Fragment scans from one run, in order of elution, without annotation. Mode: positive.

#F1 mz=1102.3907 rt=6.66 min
644.011;100
481.359;29
644.993;11
482.367;9
645.997;5
644.919;4
134.996;3
643.787;3
481.274;3
260.949;2
265.257;2
550.450;2

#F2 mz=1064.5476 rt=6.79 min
204.086;100
552.541;48
553.531;36
366.140;28
496.198;18
186.078;16
138.054;14
512.203;12
350.141;12
168.072;11
313.270;11
126.051;11
420.883;9
812.572;8
496.129;6
135.003;6
658.242;6
726.561;6
186.053;6
688.104;6
554.533;6
781.749;6
314.251;6
227.942;5
804.307;5
134.983;5
165.083;5
953.369;5

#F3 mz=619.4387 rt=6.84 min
619.437;100
540.003;63
477.994;31
558.017;19
475.990;17
393.965;15
415.975;14
413.970;9
455.979;8
331.953;7
289.947;7
353.957;5
351.965;5
541.003;5
416.956;5
291.940;4
478.986;4
352.952;3
373.973;3
287.950;3
290.930;3
373.954;3
331.919;3
457.989;3
349.960;3
311.948;3
496.010;3
395.971;3

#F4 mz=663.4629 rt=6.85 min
663.465;100
135.002;3
285.270;3
622.014;3
329.191;2
421.222;2
194.981;2
421.154;2
494.969;2
522.509;2
606.471;2
539.536;2
409.806;2
479.324;2

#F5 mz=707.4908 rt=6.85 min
184.075;100
707.485;48
184.043;13
185.081;11
186.074;5
421.228;5
425.224;4
467.339;4
277.117;3
138.038;3
186.049;3
134.999;3
95.089;3
497.063;3
332.932;3
271.115;3

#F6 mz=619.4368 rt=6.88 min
619.438;100
540.003;78
477.989;39
558.016;30
393.968;25
475.992;22
455.989;18
413.969;15
415.970;11
331.956;10
289.939;7
541.006;7
455.939;6
204.977;6
351.966;6
457.966;6
391.977;6
353.958;5
351.943;5
352.955;5
311.944;4
478.987;4
329.962;4
292.929;4
201.163;4
539.853;4
496.002;4
269.925;4

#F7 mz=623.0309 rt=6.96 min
540.007;100
623.032;74
558.016;36
477.987;34
475.985;23
455.988;18
393.964;17
413.973;16
331.956;14
415.974;12
351.961;12
540.999;11
309.949;7
395.962;7
478.986;7
289.944;7
269.940;6
287.946;6
290.931;5
457.981;5
494.005;5
520.006;4
475.916;4
353.955;4
248.987;4
373.959;4
292.926;4
349.972;3

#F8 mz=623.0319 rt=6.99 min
540.006;100
623.033;83
558.018;37
477.990;29
475.993;22
393.968;21
413.973;16
415.967;16
455.988;14
331.953;14
541.008;13
351.955;9
478.985;8
457.988;7
333.954;6
411.986;6
329.951;6
476.997;6
373.971;5
248.977;5
309.946;5
125.994;5
289.943;5
353.944;5
416.970;4
352.919;4
287.940;4
147.043;4

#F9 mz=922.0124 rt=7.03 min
922.004;100
301.138;13
789.992;7
155.015;6
135.006;6
186.080;5
506.161;5
790.876;5
149.023;5
233.072;5
500.225;4
564.153;4

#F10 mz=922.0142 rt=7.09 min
922.015;100
184.068;12
301.140;10
337.270;10
134.978;6
172.036;6
299.244;5
609.043;5
789.975;5

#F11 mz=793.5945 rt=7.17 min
353.267;100
463.312;22
354.267;21
481.333;14
184.075;14
464.324;9
465.315;5
464.284;5
463.226;4
355.271;3
482.334;3
353.155;3
531.254;2
264.272;2
185.075;2
467.348;2

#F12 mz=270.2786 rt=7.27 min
270.276;100
116.107;11
130.125;9
102.109;8
102.086;8
115.132;5

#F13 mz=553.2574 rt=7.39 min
553.258;100
419.151;10
419.182;8
200.960;6
551.184;6
149.043;5
494.299;5
107.949;5
135.005;5

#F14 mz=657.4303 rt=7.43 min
267.121;100
323.184;55
324.186;25
415.176;22
163.113;19
219.179;18
149.059;11
471.237;10
268.120;10
527.296;9
161.085;9
220.174;8
433.172;8
219.159;7
259.174;7
489.258;6
325.190;6
200.954;5
324.129;5
244.941;5
309.129;5
337.177;5
172.042;4
464.194;4
205.116;4
389.191;4
166.112;4

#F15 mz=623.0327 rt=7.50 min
540.006;100
623.032;96
477.986;45
558.016;40
475.993;26
393.964;20
455.987;19
331.955;15
415.968;15
413.974;14
541.014;13
287.952;11
269.942;11
351.955;10
167.997;10
289.933;10
353.949;8
457.992;7
349.956;7
559.012;6
125.989;6
248.986;6
309.952;6
329.956;6
391.977;6
371.967;5
291.945;5
290.928;5

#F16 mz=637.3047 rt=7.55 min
581.239;100
393.085;56
337.022;52
525.178;45
582.246;32
637.307;20
526.181;11
147.118;11
239.047;11
469.118;11
394.090;9
338.030;7
583.247;6
295.107;4
525.073;3
470.112;3
527.184;2
189.161;2

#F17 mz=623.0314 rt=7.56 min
540.005;100
623.037;82
558.018;39
477.987;39
393.969;31
455.986;26
475.995;24
415.970;19
413.974;19
351.952;15
331.956;12
539.907;11
540.999;10
329.953;10
557.948;8
289.944;8
411.982;7
477.923;7
287.939;7
333.950;7
245.937;7
352.946;6
559.006;6
395.969;6
353.951;6
395.942;6
455.940;6
457.989;5

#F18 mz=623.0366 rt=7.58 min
623.030;100
540.005;91
558.014;39
477.990;38
455.982;29
415.977;23
475.992;21
393.969;19
351.949;15
331.951;12
413.984;10
287.950;9
311.949;8
457.980;7
541.010;7
558.972;6
291.935;6
289.951;6
269.936;6
333.947;6
478.988;6
267.943;6
539.910;5
329.952;5
373.971;5
268.982;5
309.934;5
125.984;4

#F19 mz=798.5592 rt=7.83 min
184.072;100
538.521;25
539.528;14
264.246;7
185.072;7
184.011;7
326.315;7
192.003;6
795.536;5
538.377;5
146.980;5
200.960;5
306.920;5
437.218;5
135.006;5
265.277;4
125.035;4
321.159;4
520.496;4
282.289;4
381.280;4
215.115;4
104.111;4
227.013;4
463.349;4
743.597;4
125.099;4
185.055;4

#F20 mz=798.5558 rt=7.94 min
184.073;100
538.520;33
539.522;13
539.476;10
135.004;9
146.984;8
200.956;7
538.476;6
326.290;5
109.102;5
520.522;5
795.544;5
260.923;5
227.180;4
392.171;4
312.276;4
612.558;4
191.999;4
226.948;4
198.955;4
216.932;4
796.568;4

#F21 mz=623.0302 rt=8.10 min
540.006;100
623.033;76
477.992;37
558.016;35
393.967;22
415.970;14
455.983;14
331.950;12
475.995;12
351.963;10
413.980;10
268.263;8
477.938;7
413.919;6
125.995;6
457.990;6
541.010;6
478.967;6
416.957;6
349.965;5
352.942;5
226.961;5
395.968;5
270.919;5
373.955;5
290.919;5
333.955;5
479.000;5

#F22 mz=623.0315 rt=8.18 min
540.007;100
623.030;94
477.985;59
558.010;32
393.971;30
415.976;29
475.993;29
455.983;23
331.954;21
351.957;19
413.978;17
268.268;15
541.008;14
289.939;13
478.989;13
269.939;12
226.945;12
333.953;10
353.954;10
292.926;9
125.989;9
457.976;9
540.965;9
287.941;9
559.017;8
621.520;8
395.967;8
291.936;8

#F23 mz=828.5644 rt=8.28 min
184.074;100
146.983;49
645.488;24
647.505;23
769.489;21
495.293;14
771.501;14
352.916;12
625.503;12
648.494;10
216.927;9
207.999;8
826.685;7
772.504;7
246.875;7
360.310;7
242.942;7
484.977;6
190.932;6
339.294;6
360.186;6
495.255;6
826.475;6
646.459;6
647.364;6
345.170;6
646.503;6
286.926;5

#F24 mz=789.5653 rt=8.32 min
184.073;100
789.565;27
185.079;9
186.083;3
605.560;2
146.978;2
453.335;2
312.039;2
397.259;2

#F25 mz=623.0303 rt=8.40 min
540.007;100
623.028;97
455.991;34
477.986;33
558.023;31
413.976;28
475.974;25
351.956;16
415.977;16
541.001;14
331.947;12
268.260;11
559.013;10
393.926;10
393.958;9
291.938;9
539.893;9
269.270;8
395.976;8
240.233;8
250.915;7
414.959;7
333.926;7
310.987;6
478.972;6
349.964;6
457.964;6
520.014;6

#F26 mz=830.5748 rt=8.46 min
184.074;100
146.984;55
226.953;27
647.513;23
830.576;18
771.506;13
645.485;12
352.913;11
421.228;9
216.923;9
649.493;9
472.885;8
828.573;7
648.500;7
646.453;7
827.711;7
487.307;7
216.948;7
828.638;6
453.346;6
310.937;6
773.489;6
185.075;6
433.231;6
626.553;6
713.320;6
219.133;5
503.371;5

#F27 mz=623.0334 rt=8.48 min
540.006;100
623.035;90
558.011;42
476.000;40
477.983;34
393.971;31
455.984;27
620.551;19
289.942;19
331.949;16
413.986;15
351.953;15
540.997;14
290.921;13
415.976;13
254.251;11
268.261;11
333.954;11
391.972;9
413.938;9
245.938;8
204.973;8
274.937;8
269.931;8
307.947;8
457.000;7
495.990;7
539.885;7

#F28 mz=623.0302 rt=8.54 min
540.005;100
623.030;90
477.988;37
558.015;32
393.963;24
331.957;21
415.967;18
475.980;17
455.992;13
540.997;12
289.946;11
373.962;10
268.263;10
226.959;9
559.011;9
413.979;9
395.958;8
351.954;8
158.963;8
411.976;8
457.976;8
216.921;8
621.418;7
290.904;7
329.948;7
332.931;7
353.962;7
495.999;7

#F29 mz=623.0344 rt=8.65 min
540.008;100
623.033;74
558.018;39
455.985;27
477.998;24
475.997;22
393.975;22
331.952;17
413.986;17
216.921;13
268.264;12
415.970;12
457.984;12
391.972;10
351.960;10
393.934;10
541.023;9
311.951;9
539.926;8
287.952;8
226.957;8
226.939;7
292.929;7
289.925;7
200.956;7
332.937;6
620.487;6
291.940;6

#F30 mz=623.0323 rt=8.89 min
540.004;100
623.035;75
558.015;36
415.977;33
475.990;31
477.994;30
393.967;27
541.013;21
226.954;20
216.924;20
331.957;18
413.976;15
158.966;15
559.028;14
351.959;14
557.973;12
290.923;11
291.944;11
457.983;11
455.971;11
601.994;11
311.951;11
289.937;10
292.910;10
206.975;9
539.839;9
557.913;8
620.508;8

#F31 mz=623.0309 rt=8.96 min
540.013;100
623.031;78
477.985;59
393.975;33
558.008;32
216.923;27
475.999;27
226.952;24
415.967;23
158.967;21
541.004;21
455.989;19
351.962;17
413.992;16
455.959;16
558.052;16
413.966;15
331.947;14
287.167;13
269.935;13
329.958;13
290.929;10
539.926;10
478.977;10
341.206;10
557.968;9
100.004;9
287.908;9

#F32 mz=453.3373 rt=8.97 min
187.036;100
453.334;23
188.043;14
205.050;9
187.074;7
135.003;7
228.113;6
310.192;6
315.161;6

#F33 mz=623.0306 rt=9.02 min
540.008;100
623.030;75
477.989;46
226.951;32
455.994;28
269.941;26
216.920;26
415.969;25
331.950;23
393.958;20
289.950;20
558.006;19
351.960;19
475.978;19
158.963;19
541.017;15
245.936;14
413.949;14
351.935;14
204.975;14
267.940;13
557.960;13
621.417;12
457.983;12
341.198;12
540.976;12
354.935;11
287.957;11

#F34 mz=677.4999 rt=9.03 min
200.950;100
135.003;24
590.483;21
675.518;21
216.922;18
336.924;17
435.264;16
348.253;15
421.238;14
269.986;13
675.459;13
226.953;8
404.917;8
674.626;8
128.030;7
158.928;7
250.926;7
338.877;7
654.384;7
377.302;7
134.980;6
396.324;6
590.437;6
659.508;6
674.558;6
335.154;6
364.239;6

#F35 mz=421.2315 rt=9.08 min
321.144;100
421.227;79
146.983;63
221.056;55
203.042;26
158.960;13
201.166;11
222.060;11
141.087;8
322.146;8
189.167;8
221.003;5
178.126;5
327.266;5
216.926;4
241.185;4
135.000;4
120.949;4
226.954;4
419.275;4
187.156;4
217.079;4
255.213;4
130.061;3
146.944;3
199.992;3

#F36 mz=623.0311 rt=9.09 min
540.003;100
623.036;87
216.920;37
226.951;37
455.981;32
475.993;27
477.984;26
393.955;25
158.973;25
415.971;20
558.025;19
167.998;19
331.964;18
541.022;17
413.974;15
540.991;14
333.943;14
268.254;12
478.968;12
477.932;11
539.892;10
321.147;10
267.917;10
204.978;10
269.950;10
352.892;10
621.468;10
135.004;9

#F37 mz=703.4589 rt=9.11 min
703.456;100
226.950;89
158.961;30
447.366;10
701.540;8
294.946;8
200.914;8
362.906;8
635.427;8
164.920;8
405.374;7
191.183;7
227.962;7
290.251;7
159.971;7
448.388;7
365.290;6
135.010;6
203.187;6
378.895;6
523.471;6
579.505;6
377.217;6
175.160;6
632.499;6
221.193;6
278.137;6

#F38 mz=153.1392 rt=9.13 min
153.141;100
125.108;12
111.093;6
150.800;4

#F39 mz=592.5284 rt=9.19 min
592.526;100
200.947;11
135.002;7
560.508;7
590.467;7
283.269;6
328.909;6
220.175;5
590.395;5
292.897;5
309.322;5
366.263;5
561.514;5

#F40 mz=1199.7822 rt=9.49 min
1199.775;100
1197.761;14
1197.729;11
216.918;7
226.943;5
1197.647;3
731.296;2
271.004;2
472.897;2
489.851;2

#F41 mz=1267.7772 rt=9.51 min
1199.775;100
1200.772;91
1201.788;52
1202.798;12
1200.485;9
1201.540;6
1197.800;5
1201.219;5
1200.357;4

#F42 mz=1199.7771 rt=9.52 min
1199.777;100
1197.768;7
226.949;2
1197.592;2
922.601;1
732.434;1
203.145;1
563.215;1
216.917;1
217.919;1
236.744;1
780.513;1

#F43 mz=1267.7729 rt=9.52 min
1199.781;100
1200.769;85
1199.671;32
1201.762;25
1200.638;15
1202.770;8
1200.529;7
226.957;7
1197.774;7
1199.538;5
1198.767;5
1198.859;5

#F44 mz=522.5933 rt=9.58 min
522.591;100
270.311;15
519.471;10
135.003;10
158.966;7
298.300;7
216.923;6
172.054;6
298.359;6

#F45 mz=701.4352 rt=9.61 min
226.951;100
645.367;88
646.362;41
158.970;31
419.260;15
645.279;15
699.525;15
647.379;14
216.924;14
635.437;13
362.925;12
228.144;10
699.578;9
419.222;8
646.268;7
218.909;6
226.892;6
499.361;6
295.241;6
463.193;6
163.089;6
292.879;6
296.902;6
362.894;6
135.118;5
661.573;5
686.364;5

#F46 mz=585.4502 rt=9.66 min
585.449;100
583.493;10
200.947;8
135.003;8
529.411;7
258.154;7
511.368;7
529.372;7
216.931;6
567.422;5
244.963;5
176.057;5
162.991;4
295.886;4
312.048;4
583.449;4

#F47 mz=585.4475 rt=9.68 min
585.451;100
511.373;12
176.068;12
158.965;8
200.956;7
135.004;7
244.976;6
530.388;6
175.071;4
422.238;4
216.905;4
237.107;4
247.089;4
516.363;4

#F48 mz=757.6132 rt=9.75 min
184.073;100
226.954;37
335.221;35
216.921;26
757.611;16
158.966;6
352.901;6
335.172;5
755.579;5
420.879;5
687.408;5
185.075;5
284.890;4
700.494;4
163.101;4
699.488;4
149.133;4
372.266;4
218.921;3
378.918;3
335.112;3
421.230;3

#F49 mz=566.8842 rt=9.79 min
226.952;100
158.962;47
564.498;6
135.122;5
314.256;5
166.104;5
154.125;4
312.292;4
135.001;4
496.984;4
124.110;4

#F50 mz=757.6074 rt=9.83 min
184.076;100
226.953;44
335.217;35
757.607;34
158.962;15
216.920;11
200.954;9
336.227;9
185.078;8
755.547;7
687.415;6
755.639;6
352.890;6
331.225;5
754.599;5
185.059;5
755.401;4
417.242;4
755.484;4
420.890;4
686.410;4
266.243;4
218.931;4
337.224;4
462.375;4
136.061;4
174.019;4
227.952;4

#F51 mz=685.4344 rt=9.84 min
685.435;100

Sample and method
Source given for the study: animalia
Acquired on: maXis
Preparation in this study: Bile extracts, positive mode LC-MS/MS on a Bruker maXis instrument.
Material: bile
Method: positive mode LC-MS/MS, maXis
Title: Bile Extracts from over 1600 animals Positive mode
